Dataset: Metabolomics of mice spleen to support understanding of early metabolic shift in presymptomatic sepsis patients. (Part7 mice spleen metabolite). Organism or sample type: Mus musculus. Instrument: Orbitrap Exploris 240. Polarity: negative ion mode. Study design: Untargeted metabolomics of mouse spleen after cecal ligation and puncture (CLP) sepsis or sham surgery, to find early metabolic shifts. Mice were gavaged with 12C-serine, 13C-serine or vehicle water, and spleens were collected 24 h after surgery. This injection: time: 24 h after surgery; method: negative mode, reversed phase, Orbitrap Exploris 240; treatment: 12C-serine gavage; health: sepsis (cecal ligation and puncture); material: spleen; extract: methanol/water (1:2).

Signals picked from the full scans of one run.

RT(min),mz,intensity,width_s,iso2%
5.06,330.069,1.4e6,3,-
5.06,303.050,1.2e6,3,32
5.09,625.161,7.2e5,3,-
5.09,272.162,5.1e5,3,-
5.11,267.099,7.3e5,3,-
5.12,282.084,1.7e6,3,-
5.13,187.109,2.1e6,3,-
5.13,330.167,1.7e6,3,-
5.14,201.124,8.6e6,3,-
5.14,346.047,1.8e6,3,-
5.14,336.018,1.3e6,3,32
5.14,492.145,8.1e5,3,33
5.14,325.990,6.9e5,3,-
5.14,502.174,6.7e5,3,-
5.15,278.115,2.2e6,3,-
5.15,237.088,5.3e5,3,-
5.18,471.294,1.2e6,3,-
5.19,251.079,9.2e6,3,1
5.19,274.141,1.5e6,3,-
5.19,310.118,1.2e6,3,28
5.19,396.001,6.9e5,4,-
5.19,388.134,6.5e5,3,-
5.23,360.071,9.8e5,3,-
5.24,332.031,1.2e6,3,-
5.24,322.003,1.0e6,3,33
5.24,311.974,8.5e5,3,-
5.24,402.113,6.0e5,3,-
5.24,313.971,5.0e5,3,-
5.25,187.109,7.1e6,3,-
5.25,464.113,6.3e5,2,-
5.26,266.089,8.8e6,3,1
5.26,68.996,1.3e6,13,-
5.26,533.187,6.7e5,3,-
5.26,380.082,5.9e5,3,-
5.27,281.114,8.2e5,3,-
5.30,251.104,1.9e6,3,-
5.32,360.062,1.8e6,3,-
5.32,350.034,1.4e6,3,30
5.32,340.005,7.7e5,3,-
5.33,215.140,1.4e7,3,1
5.33,530.205,1.1e6,3,-
5.33,520.177,1.1e6,3,32
5.33,431.288,9.0e5,3,-
5.34,328.152,1.6e6,3,-
5.35,344.076,8.2e6,3,2
5.35,283.068,2.3e6,3,-
5.35,360.073,1.0e6,2,-
5.35,373.173,5.3e5,3,-
5.36,292.130,4.6e6,3,2
5.36,414.272,6.9e5,3,-
5.36,309.109,6.8e5,3,-
5.37,475.243,1.8e6,3,3
5.37,289.104,8.1e5,3,-
5.37,511.219,6.1e5,3,-
5.37,589.236,5.3e5,3,-
5.38,536.787,1.9e6,3,-
5.38,380.082,5.3e5,3,-
5.40,292.167,7.2e5,3,-
5.41,225.897,8.1e5,5,34
5.41,135.902,7.3e5,5,-
5.41,283.068,5.5e5,3,-
5.44,265.119,2.3e6,3,-
5.44,335.065,1.1e6,3,-
5.45,395.017,6.8e5,3,-
5.45,384.988,5.9e5,3,28
5.46,336.157,1.5e6,3,-
5.46,68.996,1.3e6,16,-
5.46,296.100,7.8e5,3,-
5.46,341.085,5.1e5,3,-
5.47,279.099,9.1e6,3,2
5.47,213.088,5.3e5,3,-
5.50,286.177,8.1e5,3,-
5.50,317.045,6.5e5,2,-
5.51,513.130,1.1e6,3,5
5.51,217.119,1.0e6,3,-
5.51,444.168,7.0e5,3,-
5.53,241.083,2.3e7,3,1
5.53,287.088,1.5e7,3,2
5.53,277.060,1.2e7,3,32
5.53,355.076,6.6e6,5,2
5.53,129.019,5.4e6,3,-
5.53,85.030,1.9e6,3,-
5.53,172.122,1.6e6,3,-
5.53,318.052,8.1e5,3,8
5.53,445.175,5.1e5,3,-
5.54,112.986,9.4e6,6,-
5.54,386.005,1.3e6,5,3
5.54,304.079,8.8e5,5,-
5.55,375.977,8.9e5,5,27
5.55,320.173,5.7e5,3,-
5.56,505.079,1.2e6,3,-
5.56,436.118,5.5e5,3,-
5.56,624.153,5.3e5,3,-
5.57,164.072,2.9e6,3,-
5.57,593.147,1.5e6,2,7
5.57,68.996,1.4e6,5,-
5.57,310.002,1.1e6,3,5
5.57,547.141,7.9e5,2,9
5.57,445.120,6.8e5,3,-
5.57,406.162,6.1e5,3,-
5.58,428.068,3.6e6,3,8
5.58,474.073,1.5e6,3,4
5.58,489.203,1.3e6,3,-
5.58,695.312,7.6e5,3,-
5.58,697.347,6.7e5,3,-
5.58,299.973,6.7e5,4,31
5.59,247.112,1.0e7,3,4
5.59,511.108,1.4e6,3,6
5.59,630.182,8.7e5,3,-
5.59,495.232,8.7e5,3,-
5.60,145.931,1.2e6,5,-
5.60,392.035,1.1e6,3,2
5.60,308.994,9.4e5,5,-
5.60,382.006,6.7e5,3,36
5.61,286.177,2.7e6,3,-
5.61,521.286,2.2e6,3,31
5.61,599.303,1.4e6,3,-
5.61,548.305,1.1e6,3,-
5.61,485.310,1.1e6,3,-
5.61,531.315,1.0e6,3,-
5.61,400.170,6.7e5,3,-
5.62,178.978,6.2e5,17,-
5.64,201.124,2.0e6,3,-
5.66,293.114,2.2e6,3,-
5.66,354.144,9.2e5,3,28
5.66,432.160,8.6e5,3,-
5.68,279.135,2.2e6,3,-
5.68,407.194,7.6e5,3,-
5.69,217.119,1.2e7,3,1
5.69,68.996,1.2e6,10,-
5.69,187.109,8.6e5,3,-
5.69,316.036,6.5e5,3,-
5.69,435.246,6.3e5,3,-
5.69,306.008,6.0e5,3,-
5.69,331.112,5.5e5,3,-
5.70,146.939,1.1e6,44,-
5.72,541.263,1.3e6,3,5
5.72,231.135,6.4e5,3,-
5.72,135.902,5.8e5,7,-
5.72,316.188,5.2e5,3,-
5.73,244.130,3.1e6,3,-
5.75,225.897,6.0e5,7,34
5.76,881.513,5.7e5,3,-
5.77,273.109,6.4e5,3,-
5.78,277.119,1.0e6,5,-
5.78,279.135,7.5e5,3,-
5.79,258.146,3.4e6,3,-
5.79,259.130,1.7e6,4,-
5.80,235.109,8.9e6,3,-
5.80,218.103,5.6e6,3,-
5.80,332.096,1.5e6,3,-
5.80,507.131,7.3e5,3,-
5.80,454.220,5.9e5,3,-
5.80,437.214,5.1e5,3,-
5.81,380.031,1.5e6,3,-
5.81,370.002,9.5e5,3,31
5.81,382.101,8.6e5,3,-
5.82,247.112,1.3e6,3,-
5.84,187.109,3.4e6,3,-
5.86,221.093,5.1e6,3,-
5.86,284.162,1.3e6,5,-
5.86,245.114,7.8e5,3,-
5.86,325.990,7.6e5,4,-
5.86,423.225,7.5e5,3,-
5.86,512.114,6.7e5,3,28
5.86,678.269,5.6e5,2,-
5.87,201.124,5.3e7,3,1
5.87,403.256,3.8e6,3,-
5.87,492.145,3.0e6,3,31
5.87,502.173,2.9e6,3,3
5.87,346.047,2.5e6,4,2
5.87,658.300,2.4e6,3,-
5.87,336.018,1.4e6,4,29
5.87,301.049,7.7e5,3,26
5.87,202.079,7.5e5,4,-
5.87,456.168,6.1e5,3,-
5.88,433.267,9.4e5,3,-
5.88,486.179,7.4e5,3,-
5.89,231.135,8.9e6,3,-
5.89,330.052,6.8e5,3,-
5.89,304.130,6.6e5,3,-
5.89,320.023,5.6e5,3,-
5.89,522.156,5.0e5,3,-
5.90,146.939,9.7e5,8,-
5.90,471.208,9.1e5,3,-
5.90,393.191,7.3e5,3,33
5.92,225.897,7.1e5,5,30
5.92,318.110,6.6e5,3,-
5.92,135.902,6.3e5,5,-
5.95,229.156,7.8e6,3,-
5.95,374.078,1.2e6,3,-
5.95,364.049,8.8e5,3,31
5.95,459.319,5.6e5,3,-
5.95,172.991,5.2e5,3,-
5.99,259.130,1.2e7,3,1
5.99,330.204,9.1e5,3,-
5.99,373.123,5.4e5,3,-
6.02,245.114,6.3e6,3,1
6.02,227.104,5.0e6,3,-
6.02,359.107,6.0e5,3,-
6.02,130.087,5.0e5,3,-
6.03,706.390,6.5e5,3,8
6.03,332.125,5.1e5,3,-
6.05,233.096,9.3e6,3,5
6.05,199.109,5.2e5,3,-
6.06,251.104,9.7e6,3,1
6.06,467.201,1.3e6,3,-
6.06,293.151,1.1e6,3,-
6.06,485.208,8.5e5,3,-
6.06,347.089,7.5e5,3,-
6.06,679.390,7.1e5,3,-
6.08,467.263,2.2e6,3,-
6.09,278.115,2.8e6,3,-
6.11,330.204,6.6e6,3,2
6.11,444.197,1.1e6,3,-
6.11,292.130,1.1e6,3,-
6.13,221.093,1.4e6,3,-
6.13,676.332,1.2e6,3,9
6.13,406.050,7.4e5,3,-
6.14,261.128,4.9e6,3,4
6.15,260.104,7.5e6,3,-
6.15,555.279,3.3e6,3,-
6.15,227.140,1.2e6,16,-
6.15,464.165,5.3e5,3,-
6.15,300.193,5.2e5,3,-
6.16,229.156,1.2e7,3,1
6.16,68.996,1.7e6,30,-
6.16,459.319,1.4e6,3,-
6.16,203.083,1.1e6,3,-
6.16,293.151,8.8e5,3,-
6.16,712.437,7.9e5,3,-
6.19,190.054,9.3e6,3,4
6.19,427.220,1.4e6,3,-
6.20,265.119,1.2e7,3,1
6.20,235.109,1.1e7,3,1
6.20,380.031,8.2e5,3,-
6.20,501.236,7.8e5,2,-
6.20,456.181,7.5e5,3,-
6.20,426.171,5.2e5,3,-
6.21,379.112,7.7e5,3,-
6.21,531.246,7.5e5,3,-
6.21,364.036,6.5e5,3,-
6.22,272.162,8.0e5,3,-
6.25,261.128,6.9e5,3,-
6.25,612.782,5.6e5,3,-
6.26,293.114,2.1e6,3,-
6.28,279.099,2.3e6,3,-
6.28,261.088,1.5e6,3,-
6.30,273.146,6.0e5,3,-
6.30,630.296,5.9e5,3,-
6.31,748.359,1.9e6,3,-
6.32,354.021,5.2e5,4,-
6.32,319.052,5.1e5,3,31
6.32,530.356,5.1e5,3,-
6.32,300.193,5.0e5,3,-
6.33,229.156,5.5e7,3,1
6.33,459.319,1.1e7,3,4
6.33,374.078,3.4e6,4,4
6.33,558.236,3.3e6,3,6
6.33,742.394,3.1e6,3,9
6.33,366.215,2.7e6,3,-
6.33,548.207,2.3e6,3,36
6.33,364.049,1.7e6,4,33
6.33,329.081,8.8e5,3,27
6.33,741.896,7.9e5,3,-
6.33,202.079,7.7e5,3,-
6.33,297.143,5.9e5,3,-
6.34,267.081,9.9e5,3,-
6.34,293.151,8.2e5,3,-
6.35,290.115,5.1e5,3,-
6.38,263.140,2.0e6,3,-
6.38,327.135,8.5e5,3,-
6.38,317.126,5.4e5,3,-
6.42,391.116,4.0e6,3,4
6.42,277.123,2.4e6,3,4
6.42,313.100,1.6e6,3,36
6.42,274.120,1.3e6,3,-
6.42,340.118,9.6e5,3,-
6.43,261.128,1.3e6,3,-
6.45,293.151,3.6e6,3,-
6.45,765.932,1.0e6,3,-
6.48,243.171,2.8e6,3,-
6.48,388.094,5.3e5,3,-
6.49,332.165,1.6e6,3,-
6.51,261.128,2.8e6,3,4
6.51,406.050,6.5e5,3,-
6.53,263.140,1.4e7,3,1
6.53,408.063,2.1e6,3,3
6.53,527.288,2.1e6,3,-
6.53,398.034,1.1e6,3,31
6.53,377.133,5.0e5,3,-
6.53,525.276,5.0e5,3,-
6.54,68.996,1.5e6,5,-
6.54,295.112,1.0e6,3,5
6.54,449.204,6.3e5,6,4
6.58,302.151,1.6e6,3,-
6.58,330.204,8.2e5,3,-
6.59,327.135,2.1e6,3,3
6.60,243.171,1.0e7,3,1
6.60,458.212,2.1e6,3,3
6.60,388.094,2.0e6,3,2
6.60,380.196,1.7e6,3,30
6.60,588.398,1.3e6,3,-
6.60,378.065,1.1e6,3,34
6.60,487.351,1.1e6,3,-
6.60,390.225,7.7e5,3,-
6.60,407.215,6.0e5,3,-
6.60,300.193,5.9e5,3,-
6.62,371.266,9.7e5,3,-
6.63,399.273,1.4e6,3,-
6.67,328.224,4.2e6,3,-
6.67,442.217,2.0e6,3,3
6.67,657.456,7.0e5,3,-
6.69,243.171,3.2e6,3,-
6.69,388.094,7.7e5,3,-
6.70,295.112,1.5e6,3,4
6.70,261.124,9.2e5,3,-
6.73,273.146,5.1e5,3,-
6.75,259.130,8.6e5,3,-
6.77,277.156,2.7e6,3,-
6.77,422.078,6.9e5,3,-
6.80,125.873,5.8e5,8,-
6.81,328.224,6.1e5,3,-
6.85,277.156,1.3e7,3,1
6.85,422.078,2.9e6,3,3
6.85,412.050,1.8e6,3,29
6.85,68.996,1.5e6,27,-
6.85,555.319,1.3e6,3,-
6.85,463.199,6.5e5,3,-
6.85,186.114,5.6e5,3,-
6.85,654.237,5.5e5,2,-
6.85,391.149,5.4e5,3,-
6.85,402.021,5.2e5,3,64
6.89,206.973,8.7e5,65,-
6.91,125.873,6.0e5,13,-
6.91,100.934,5.9e5,21,-
6.92,311.140,1.3e6,3,-
6.94,316.167,1.1e6,3,-
6.98,792.364,9.6e5,3,-
6.98,245.096,7.1e5,3,-
7.00,342.240,4.2e6,3,2
7.00,685.487,6.0e5,3,-
7.01,456.233,1.8e6,3,-
7.04,100.934,8.8e5,7,-
7.11,100.934,6.3e5,4,-
7.18,626.339,5.5e5,3,-
7.19,100.934,1.1e6,5,-
7.19,125.873,7.2e5,11,-
7.20,145.931,1.3e6,17,-
7.20,135.902,1.2e6,43,-
7.20,225.897,1.1e6,43,-
7.20,215.869,7.2e5,32,-
7.24,298.943,3.6e6,3,4
7.24,138.020,1.0e6,3,-
7.28,309.963,6.3e5,3,10
7.29,187.098,2.7e6,3,-
7.29,68.996,1.4e6,9,-
7.33,171.103,5.8e5,3,-
7.39,412.207,1.5e6,3,-
7.39,361.209,1.0e6,3,-
7.39,344.219,7.0e5,3,-
7.42,569.317,6.9e5,3,-
7.42,501.330,6.4e5,3,-
7.52,100.934,1.6e6,19,-
7.69,100.934,2.3e6,8,-
7.73,242.176,1.7e6,3,-
7.74,413.975,8.4e5,3,16
7.76,68.996,1.7e6,34,-
7.78,100.934,2.5e6,11,-
7.83,383.982,4.5e6,3,10
7.83,373.953,1.8e6,3,39
7.94,100.934,2.2e6,4,-
7.97,293.176,5.8e5,3,-
7.98,100.934,1.4e6,6,-
8.01,207.139,8.8e5,3,-
8.09,660.168,1.4e6,3,9
8.10,100.934,2.4e6,9,-
8.19,145.931,3.1e6,38,-
8.19,235.926,3.0e6,72,-
8.19,224.896,5.3e5,58,-
8.28,458.001,2.1e6,3,17
8.28,100.934,2.0e6,8,-
8.28,447.972,9.1e5,3,39
8.29,145.931,2.6e6,23,-
8.40,100.934,1.2e6,7,-
8.51,100.934,1.9e6,5,-
8.51,125.873,1.4e6,51,64
8.52,265.148,3.8e6,4,4
8.56,215.869,1.4e6,62,-
8.57,297.153,2.1e6,8,4
8.59,217.866,9.0e5,61,-
8.60,100.934,1.9e6,3,-
8.66,125.873,1.3e6,10,-
8.67,100.934,1.9e6,9,-
8.70,206.973,1.0e6,66,-
8.73,145.931,3.0e6,9,-
8.73,135.902,2.5e6,65,-
8.73,225.897,2.3e6,66,31
8.73,221.947,2.0e6,72,-
8.73,211.918,1.3e6,66,-
